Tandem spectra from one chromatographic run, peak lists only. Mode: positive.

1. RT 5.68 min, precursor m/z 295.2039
98.986 100.0
116.997 9.0
149.049 4.5
161.102 4.6
183.076 7.4
233.213 4.3
237.216 5.3
277.209 10.0
293.170 7.4
293.209 14.9

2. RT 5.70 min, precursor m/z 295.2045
93.076 13.4
98.982 100.0
116.997 36.6
125.055 12.7
138.133 12.9
175.048 13.1
179.146 16.4
183.080 40.6
211.113 19.4
278.216 15.4

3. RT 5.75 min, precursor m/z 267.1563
110.070 13.6
139.111 13.1
163.076 21.4
224.110 15.1
233.182 19.3
237.159 22.5
238.187 12.5
239.099 19.0
251.212 15.7
267.156 100.0

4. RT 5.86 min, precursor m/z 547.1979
227.203 9.1
233.080 14.2
261.116 4.8
337.046 7.4
337.105 100.0
338.107 13.2
545.348 5.5

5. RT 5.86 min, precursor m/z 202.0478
107.053 10.2
162.007 11.2
202.049 100.0

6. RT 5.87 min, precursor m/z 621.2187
123.047 8.9
187.106 10.8
233.085 8.9
305.214 9.7
337.100 100.0
338.087 18.3
338.118 21.1
618.408 15.4
619.249 10.8
619.383 21.4

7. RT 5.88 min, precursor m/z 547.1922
227.222 4.0
233.079 17.5
337.038 6.5
337.103 100.0
338.107 41.2
545.357 6.5

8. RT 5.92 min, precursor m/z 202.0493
179.000 10.3
202.052 100.0

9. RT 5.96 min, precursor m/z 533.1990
105.034 55.8
163.078 63.0
342.301 28.8
362.128 100.0
386.316 37.6
430.353 30.3
503.122 81.0
504.149 27.7
530.362 28.5
531.357 34.1

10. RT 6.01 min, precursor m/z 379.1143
105.034 68.0
106.038 22.4
137.136 19.6
163.075 100.0
173.086 20.2
201.135 17.7
212.899 17.4
247.084 26.1
254.244 20.5
377.243 43.5

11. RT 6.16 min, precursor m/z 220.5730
104.988 10.6
105.008 13.6
105.035 100.0
106.040 12.4
158.972 13.6
163.077 59.6
164.073 12.4
171.167 17.8
203.179 14.3
215.026 30.8

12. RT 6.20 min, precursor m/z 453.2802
89.060 13.2
124.081 4.2
133.087 12.9
177.113 11.2
183.176 4.9
227.199 100.0
228.204 20.7
453.274 21.5

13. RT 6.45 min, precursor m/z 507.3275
107.034 3.5
121.101 3.5
133.086 4.4
149.058 3.8
170.149 3.5
227.203 21.7
228.191 3.6
377.099 3.3
505.312 5.6
507.329 100.0

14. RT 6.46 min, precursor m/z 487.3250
87.044 3.0
133.091 4.5
134.095 2.7
170.160 4.4
199.174 3.4
215.000 2.8
333.179 2.7
359.185 4.1
485.354 5.1
487.327 100.0

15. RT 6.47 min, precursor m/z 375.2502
129.088 8.0
177.101 14.1
177.156 8.4
225.181 7.0
227.189 9.1
237.045 7.9
317.200 5.9
328.207 5.9
373.248 9.6
375.253 100.0

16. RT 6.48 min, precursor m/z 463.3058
105.037 6.7
149.135 7.9
154.949 8.1
227.201 35.9
355.210 6.7
377.197 7.3
423.204 30.2
461.250 10.9
461.293 18.0
463.302 100.0

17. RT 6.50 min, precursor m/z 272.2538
111.081 12.2
111.107 9.2
119.084 12.5
121.107 18.2
153.117 12.5
170.083 10.5
174.130 11.6
254.256 12.5
256.252 8.8
272.257 100.0

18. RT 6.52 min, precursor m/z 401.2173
133.083 23.1
163.075 43.5
169.007 35.5
197.013 38.3
215.024 43.7
271.074 29.7
299.152 25.0
399.139 15.4
399.262 100.0
399.304 50.9

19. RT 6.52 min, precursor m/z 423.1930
125.064 94.4
172.039 40.5
180.989 80.4
226.213 37.1
227.202 81.5
252.190 35.4
323.164 44.4
421.281 100.0
421.312 45.5
421.348 46.6

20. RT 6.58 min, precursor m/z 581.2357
163.075 17.7
164.087 5.2
241.215 6.0
267.131 6.4
267.159 9.9
326.308 5.6
361.132 19.8
370.329 4.9
579.348 8.2
581.235 100.0

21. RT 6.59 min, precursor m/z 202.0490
201.086 3.3
201.166 10.5
202.052 100.0
202.082 3.5
202.160 10.5

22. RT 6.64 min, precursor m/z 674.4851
173.138 1.3
241.219 1.3
282.273 1.4
333.222 1.3
337.097 3.6
365.132 6.2
415.237 1.6
654.497 2.3
671.413 1.4
674.479 100.0

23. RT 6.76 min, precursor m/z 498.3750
151.107 4.0
177.115 7.7
201.171 4.5
227.202 6.0
255.188 6.3
255.231 36.6
256.234 4.6
327.222 4.0
390.657 4.0
498.372 100.0

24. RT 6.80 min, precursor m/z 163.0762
82.916 18.2
104.997 27.3
105.017 40.0
105.034 100.0

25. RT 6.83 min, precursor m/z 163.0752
99.105 14.3
105.037 100.0
144.988 25.4

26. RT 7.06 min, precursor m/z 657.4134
199.136 5.4
227.186 3.6
269.254 4.1
337.104 5.4
451.259 4.5
457.242 4.7
519.248 3.8
519.297 4.1
655.445 6.6
657.422 100.0

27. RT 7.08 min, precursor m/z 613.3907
196.083 4.0
203.146 3.6
215.131 3.5
227.197 14.5
261.113 18.0
313.156 3.5
459.249 4.8
611.292 4.2
611.385 5.1
613.396 100.0

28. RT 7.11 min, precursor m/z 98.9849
98.985 100.0

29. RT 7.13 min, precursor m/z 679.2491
98.985 14.7
211.109 4.9
337.101 39.1
338.089 6.7
338.112 6.9
351.267 8.9
365.066 6.6
365.135 100.0
366.139 26.9

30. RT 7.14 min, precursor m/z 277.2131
120.047 7.0
136.930 12.0
201.039 7.0
211.164 10.1
218.117 11.5
255.131 14.2
275.262 10.3
277.210 100.0

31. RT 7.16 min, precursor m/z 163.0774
105.035 100.0
106.011 8.9
161.019 5.8
163.078 73.6

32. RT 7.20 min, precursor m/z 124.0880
123.091 11.4
124.056 28.6
124.086 100.0

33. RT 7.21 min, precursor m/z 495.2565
229.139 8.3
253.217 8.7
255.238 26.5
256.223 8.4
337.119 8.8
383.120 8.4
439.192 17.5
493.299 20.0
493.334 21.1
495.259 100.0

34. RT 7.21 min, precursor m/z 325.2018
98.981 56.2
111.115 60.0
121.072 100.0
121.090 50.0
197.151 48.7
265.243 78.8
291.179 98.7
291.262 62.5
307.180 57.5
308.271 52.5

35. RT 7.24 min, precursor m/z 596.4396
171.137 100.0
172.140 13.2
255.235 8.4
269.243 8.2
596.437 71.6

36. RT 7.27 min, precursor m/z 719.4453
171.135 6.4
227.207 5.0
365.136 7.1
366.140 9.0
423.169 4.8
449.222 4.6
716.463 6.7
717.435 5.0
717.488 8.0
719.454 100.0

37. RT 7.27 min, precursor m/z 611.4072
227.200 4.6
260.173 5.5
261.092 5.3
261.119 8.4
310.310 30.1
311.313 18.5
592.456 11.7
593.481 9.3
609.383 4.2
611.413 100.0

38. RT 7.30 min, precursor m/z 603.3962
127.040 6.2
261.091 16.3
261.112 13.9
262.126 12.7
365.139 38.8
366.154 8.8
396.080 7.2
601.185 7.0
601.216 14.7
601.392 100.0

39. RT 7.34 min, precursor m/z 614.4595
193.165 8.0
227.194 24.2
255.196 16.0
255.233 38.2
261.112 12.1
263.119 8.5
611.369 11.4
611.418 22.1
612.418 24.1
614.458 100.0

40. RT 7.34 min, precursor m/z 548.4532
171.132 4.4
233.062 4.2
233.083 6.8
283.259 4.6
310.309 100.0
311.310 26.1
337.107 18.8
338.102 9.0
546.317 6.6
548.450 65.1

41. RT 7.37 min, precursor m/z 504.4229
171.103 6.3
171.133 4.7
199.167 6.6
238.167 10.4
274.913 4.3
283.261 5.9
310.309 100.0
311.304 19.5
312.316 4.4
504.425 49.9

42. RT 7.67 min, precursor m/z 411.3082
98.989 2.5
156.086 1.4
198.134 1.8
229.055 1.3
239.203 2.3
255.234 2.0
351.262 1.9
373.237 3.6
373.266 3.6
411.307 100.0

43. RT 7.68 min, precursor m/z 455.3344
111.045 3.4
151.051 4.8
170.150 10.9
226.220 7.0
227.191 3.2
276.208 4.3
293.282 3.1
437.243 4.0
437.355 2.7
455.333 100.0

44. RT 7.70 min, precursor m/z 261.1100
177.136 100.0

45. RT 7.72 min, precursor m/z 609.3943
133.087 2.1
171.138 33.7
172.138 4.9
199.167 23.1
200.174 4.0
283.261 4.2
309.280 12.8
310.287 2.0
591.444 1.8
609.397 100.0

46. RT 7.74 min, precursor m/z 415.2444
97.072 4.4
111.048 2.1
151.083 1.9
158.120 2.1
289.170 2.4
309.277 24.9
373.243 3.3
374.254 3.3
413.318 4.6
415.244 100.0

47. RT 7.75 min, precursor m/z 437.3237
98.989 2.5
122.101 1.5
235.130 1.5
235.150 2.0
253.209 1.6
269.128 1.9
319.146 1.7
435.282 1.9
435.332 2.3
437.322 100.0

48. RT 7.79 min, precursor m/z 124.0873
124.034 13.2
124.051 11.1
124.086 100.0

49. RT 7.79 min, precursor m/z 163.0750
105.009 30.6
105.033 100.0
105.928 17.1

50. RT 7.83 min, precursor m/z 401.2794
97.094 3.6
115.076 5.6
117.073 2.8
117.090 3.5
163.073 2.8
297.281 4.0
298.148 3.7
399.255 3.6
399.300 10.4
401.281 100.0

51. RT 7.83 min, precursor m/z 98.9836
98.958 17.9
98.985 100.0
99.052 7.0

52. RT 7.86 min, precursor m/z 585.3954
107.005 4.6
237.004 5.9
255.012 8.6
256.235 5.1
283.263 4.5
341.272 4.7
513.347 5.5
582.431 9.8
583.373 9.6
585.394 100.0

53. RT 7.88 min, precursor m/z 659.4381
117.094 2.4
173.135 3.3
175.133 6.7
227.177 3.5
379.300 3.1
403.197 4.3
656.449 3.2
657.374 2.5
657.446 19.1
659.433 100.0

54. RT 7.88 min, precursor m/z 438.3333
98.970 26.0
98.985 100.0
105.068 8.8
126.109 7.7
141.092 6.6
239.107 6.2
239.139 26.1
379.246 7.9
379.300 21.7
380.293 11.9

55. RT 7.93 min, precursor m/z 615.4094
175.154 8.7
228.207 13.4
237.130 6.8
299.266 6.9
317.186 7.8
535.245 7.6
613.303 12.4
613.389 17.6
613.425 16.7
615.405 100.0

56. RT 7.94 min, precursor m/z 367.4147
83.103 4.2
145.130 7.0
159.160 6.3
173.171 4.7
187.180 4.1
213.213 6.0
227.226 7.5
255.260 4.3
365.215 60.3
367.417 100.0

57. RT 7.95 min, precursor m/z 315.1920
105.049 36.3
105.105 6.8
149.092 100.0
150.094 10.2
152.159 6.1
167.910 5.8
188.131 6.1
262.109 4.8
313.329 13.6

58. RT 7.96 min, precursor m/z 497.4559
111.110 19.7
121.114 24.8
178.149 19.1
183.048 21.1
189.154 23.8
193.153 23.8
261.160 19.4
494.913 25.5
495.466 29.9
497.462 100.0

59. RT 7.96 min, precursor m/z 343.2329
99.104 5.5
105.059 6.8
135.148 9.0
163.113 100.0
164.115 19.9
198.164 5.1
289.180 8.4
341.333 13.9

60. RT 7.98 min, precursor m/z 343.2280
97.126 17.0
105.027 11.0
163.109 100.0
164.084 13.7
164.117 23.8
183.127 11.9
267.324 11.9
272.206 9.5
325.393 15.0
341.347 9.7

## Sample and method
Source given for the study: environmental samples
Instrument: maXis
Setting: temperate forest facility
Material: soil swab near human cadaver
Method: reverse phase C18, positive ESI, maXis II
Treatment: cadaver decomposition
Title: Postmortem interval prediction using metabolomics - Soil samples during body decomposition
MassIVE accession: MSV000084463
